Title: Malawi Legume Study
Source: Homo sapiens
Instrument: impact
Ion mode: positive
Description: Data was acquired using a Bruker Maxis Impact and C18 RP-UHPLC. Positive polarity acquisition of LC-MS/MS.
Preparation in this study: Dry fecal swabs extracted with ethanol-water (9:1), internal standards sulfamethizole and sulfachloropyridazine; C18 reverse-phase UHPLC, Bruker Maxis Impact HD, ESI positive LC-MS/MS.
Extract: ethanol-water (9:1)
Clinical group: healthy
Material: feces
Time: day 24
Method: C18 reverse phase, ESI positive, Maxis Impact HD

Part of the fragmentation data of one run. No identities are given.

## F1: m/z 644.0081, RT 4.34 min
pic 644.0161 intensité 100
pic 582.0217 intensité 10
pic 585.3223 intensité 10
pic 365.1453 intensité 10
pic 601.1619 intensité 8
pic 249.1154 intensité 8
pic 431.0406 intensité 8
pic 640.4681 intensité 8
pic 270.9532 intensité 8
pic 331.4124 intensité 7

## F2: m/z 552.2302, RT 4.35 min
pic 529.2148 intensité 100
pic 431.2431 intensité 41
pic 530.2177 intensité 39
pic 413.2383 intensité 31
pic 493.1972 intensité 29
pic 511.1981 intensité 21
pic 414.2371 intensité 20
pic 552.2294 intensité 13
pic 395.2231 intensité 13
pic 494.2039 intensité 13

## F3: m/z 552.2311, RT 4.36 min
pic 529.2162 intensité 100
pic 413.2389 intensité 49
pic 530.2206 intensité 32
pic 511.2073 intensité 29
pic 431.2447 intensité 27
pic 493.1898 intensité 25
pic 395.2239 intensité 23
pic 531.2031 intensité 15
pic 414.2481 intensité 11
pic 133.1000 intensité 11

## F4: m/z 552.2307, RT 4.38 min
pic 529.2084 intensité 100
pic 395.2248 intensité 62
pic 413.2330 intensité 53
pic 511.2086 intensité 50
pic 530.2095 intensité 44
pic 493.1952 intensité 42
pic 431.2475 intensité 32
pic 512.2007 intensité 16
pic 349.0547 intensité 14
pic 550.4069 intensité 14

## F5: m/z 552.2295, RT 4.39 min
pic 529.2139 intensité 100
pic 413.2381 intensité 45
pic 530.2156 intensité 32
pic 395.2242 intensité 27
pic 493.1935 intensité 26
pic 511.1996 intensité 26
pic 431.2511 intensité 19
pic 512.1998 intensité 13
pic 432.2534 intensité 10
pic 414.2428 intensité 10

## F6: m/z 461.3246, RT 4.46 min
pic 461.3237 intensité 100
pic 409.2730 intensité 10
pic 437.5376 intensité 9
pic 445.2812 intensité 8
pic 100.0765 intensité 7
pic 127.0360 intensité 6
pic 193.0304 intensité 6
pic 86.0960 intensité 6
pic 308.7224 intensité 6
pic 317.2043 intensité 6

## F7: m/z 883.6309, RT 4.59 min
pic 475.3379 intensité 100
pic 431.2808 intensité 33
pic 883.6327 intensité 22
pic 476.3401 intensité 22
pic 430.2428 intensité 6
pic 472.3230 intensité 6
pic 355.2575 intensité 6
pic 466.2506 intensité 5
pic 432.2859 intensité 5
pic 465.2557 intensité 5

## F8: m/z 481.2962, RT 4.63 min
pic 481.2943 intensité 100
pic 383.3341 intensité 80
pic 463.2838 intensité 65
pic 401.3440 intensité 57
pic 365.3186 intensité 47
pic 384.3347 intensité 27
pic 271.2013 intensité 23
pic 383.2745 intensité 22
pic 402.3456 intensité 22
pic 213.1615 intensité 20

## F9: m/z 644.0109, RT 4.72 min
pic 644.0126 intensité 100
pic 641.0137 intensité 16
pic 147.1240 intensité 13
pic 366.0974 intensité 11
pic 174.0485 intensité 11
pic 253.1001 intensité 11
pic 480.2224 intensité 10
pic 397.0535 intensité 10
pic 238.0315 intensité 9
pic 353.2701 intensité 9

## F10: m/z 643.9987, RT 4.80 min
pic 641.0215 intensité 100
pic 620.6114 intensité 64
pic 210.1179 intensité 63
pic 472.2193 intensité 56
pic 638.9698 intensité 56
pic 586.2532 intensité 55
pic 401.6508 intensité 53
pic 343.2775 intensité 48
pic 386.3735 intensité 48
pic 218.0997 intensité 47

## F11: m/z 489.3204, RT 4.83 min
pic 489.3159 intensité 100
pic 427.3250 intensité 45
pic 471.3116 intensité 25
pic 465.2534 intensité 15
pic 487.3268 intensité 14
pic 160.9735 intensité 13
pic 201.9241 intensité 13
pic 273.1101 intensité 12
pic 472.3149 intensité 12
pic 435.2525 intensité 12

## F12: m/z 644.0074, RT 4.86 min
pic 644.0106 intensité 100
pic 345.0027 intensité 16
pic 602.0182 intensité 15
pic 561.9926 intensité 13
pic 503.7725 intensité 12
pic 626.0279 intensité 11
pic 136.0668 intensité 11
pic 529.0239 intensité 11
pic 316.2160 intensité 10
pic 239.0331 intensité 10

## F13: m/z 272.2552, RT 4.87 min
pic 254.2482 intensité 100
pic 272.2591 intensité 57
pic 224.2326 intensité 23
pic 255.2508 intensité 15
pic 104.0749 intensité 11
pic 100.0747 intensité 10
pic 250.9404 intensité 10
pic 262.1287 intensité 9
pic 208.8862 intensité 8
pic 240.1577 intensité 8

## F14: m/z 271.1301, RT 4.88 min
pic 271.1289 intensité 100
pic 254.2462 intensité 22
pic 224.2561 intensité 4
pic 255.2553 intensité 3
pic 236.2380 intensité 3
pic 240.0997 intensité 3
pic 208.0605 intensité 2
pic 250.1233 intensité 2
pic 104.0699 intensité 2
pic 206.1207 intensité 2

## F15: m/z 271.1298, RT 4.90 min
pic 271.1293 intensité 100
pic 254.2461 intensité 11
pic 255.2489 intensité 2
pic 224.2399 intensité 2
pic 169.1197 intensité 1
pic 225.2398 intensité 1
pic 237.0208 intensité 1
pic 241.2334 intensité 1
pic 113.1305 intensité 1
pic 236.0670 intensité 1

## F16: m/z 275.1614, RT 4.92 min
pic 275.1620 intensité 100
pic 255.2498 intensité 23
pic 225.1431 intensité 17
pic 216.1278 intensité 17
pic 173.8232 intensité 10
pic 254.1116 intensité 10
pic 242.1370 intensité 10
pic 144.0649 intensité 10
pic 240.1649 intensité 10
pic 256.2562 intensité 10

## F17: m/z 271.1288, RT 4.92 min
pic 271.1280 intensité 100
pic 254.2482 intensité 75
pic 236.2343 intensité 30
pic 254.2083 intensité 15
pic 260.2662 intensité 11
pic 125.0834 intensité 9
pic 95.0782 intensité 9
pic 109.1014 intensité 9
pic 266.9714 intensité 8
pic 183.1736 intensité 8

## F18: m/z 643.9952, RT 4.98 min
pic 112.8412 intensité 100
pic 641.0062 intensité 81
pic 435.0424 intensité 75
pic 478.7140 intensité 65
pic 479.1153 intensité 61
pic 347.1088 intensité 58
pic 540.7313 intensité 56
pic 588.4532 intensité 56
pic 338.1245 intensité 53
pic 566.4830 intensité 53

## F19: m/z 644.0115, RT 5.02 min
pic 644.0131 intensité 100
pic 235.0667 intensité 18
pic 615.0131 intensité 16
pic 597.3449 intensité 14
pic 298.9712 intensité 12
pic 561.2313 intensité 12
pic 425.1785 intensité 12
pic 429.1302 intensité 11
pic 565.2951 intensité 11
pic 597.0659 intensité 11

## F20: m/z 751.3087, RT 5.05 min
pic 437.1932 intensité 100
pic 184.0727 intensité 26
pic 438.1926 intensité 23
pic 437.1442 intensité 20
pic 658.7149 intensité 13
pic 690.2335 intensité 9
pic 136.9280 intensité 9
pic 171.0628 intensité 9
pic 436.5137 intensité 9
pic 366.9105 intensité 8

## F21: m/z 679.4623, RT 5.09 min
pic 679.4659 intensité 100
pic 261.2302 intensité 9
pic 365.1307 intensité 9
pic 337.1276 intensité 8
pic 211.9322 intensité 7
pic 425.1256 intensité 7
pic 546.1113 intensité 6
pic 169.1021 intensité 6
pic 206.0127 intensité 6
pic 466.7258 intensité 6

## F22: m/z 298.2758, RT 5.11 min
pic 280.2634 intensité 100
pic 280.2317 intensité 16
pic 109.0997 intensité 14
pic 123.1103 intensité 12
pic 95.0870 intensité 11
pic 105.0757 intensité 10
pic 199.1551 intensité 10
pic 249.0170 intensité 10
pic 123.0833 intensité 10
pic 107.0893 intensité 10

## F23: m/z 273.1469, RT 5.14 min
pic 273.1461 intensité 100
pic 242.2488 intensité 6
pic 81.0703 intensité 3
pic 132.0732 intensité 3
pic 144.1027 intensité 3
pic 197.0929 intensité 3
pic 256.2693 intensité 3
pic 206.9059 intensité 3
pic 254.2418 intensité 3
pic 248.1084 intensité 2

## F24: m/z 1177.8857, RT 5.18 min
pic 357.2787 intensité 100
pic 785.5942 intensité 32
pic 358.2823 intensité 26
pic 786.5969 intensité 17
pic 375.2892 intensité 11
pic 787.6021 intensité 5
pic 339.2679 intensité 3
pic 359.2843 intensité 3
pic 376.2928 intensité 3

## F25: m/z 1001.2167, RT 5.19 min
pic 357.2794 intensité 100
pic 449.2585 intensité 52
pic 415.2811 intensité 51
pic 431.2471 intensité 30
pic 358.2824 intensité 30
pic 805.0679 intensité 24
pic 450.2619 intensité 18
pic 611.9326 intensité 17
pic 416.2853 intensité 16
pic 804.5671 intensité 16

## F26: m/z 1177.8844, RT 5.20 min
pic 357.2790 intensité 100
pic 785.5939 intensité 34
pic 358.2813 intensité 24
pic 786.5973 intensité 17
pic 375.2892 intensité 10
pic 787.5975 intensité 4
pic 359.2861 intensité 3
pic 339.2695 intensité 3
pic 376.2910 intensité 3
pic 275.2007 intensité 2

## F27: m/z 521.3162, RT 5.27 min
pic 521.3096 intensité 100
pic 475.3085 intensité 56
pic 457.2951 intensité 24
pic 519.3519 intensité 15
pic 473.2964 intensité 14
pic 503.3037 intensité 12
pic 459.2956 intensité 11
pic 519.3055 intensité 11
pic 458.3050 intensité 11
pic 504.3053 intensité 9

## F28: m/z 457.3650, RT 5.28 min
pic 119.0853 intensité 100
pic 401.3441 intensité 73
pic 162.1128 intensité 61
pic 109.1003 intensité 58
pic 122.1039 intensité 58
pic 261.2253 intensité 58
pic 403.0405 intensité 58
pic 183.1240 intensité 54
pic 163.1494 intensité 49
pic 116.9364 intensité 48

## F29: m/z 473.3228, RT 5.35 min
pic 473.3214 intensité 100
pic 471.3109 intensité 25
pic 355.2657 intensité 11
pic 471.2736 intensité 7
pic 471.3542 intensité 6
pic 421.6640 intensité 5
pic 368.2939 intensité 5
pic 285.9368 intensité 5
pic 148.1401 intensité 5
pic 129.1066 intensité 4

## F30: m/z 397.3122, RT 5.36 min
pic 397.3092 intensité 100
pic 395.2948 intensité 14
pic 159.1174 intensité 12
pic 239.1822 intensité 10
pic 355.2107 intensité 9
pic 338.0055 intensité 9
pic 171.1182 intensité 9
pic 357.1530 intensité 8
pic 171.1023 intensité 8
pic 145.0999 intensité 7
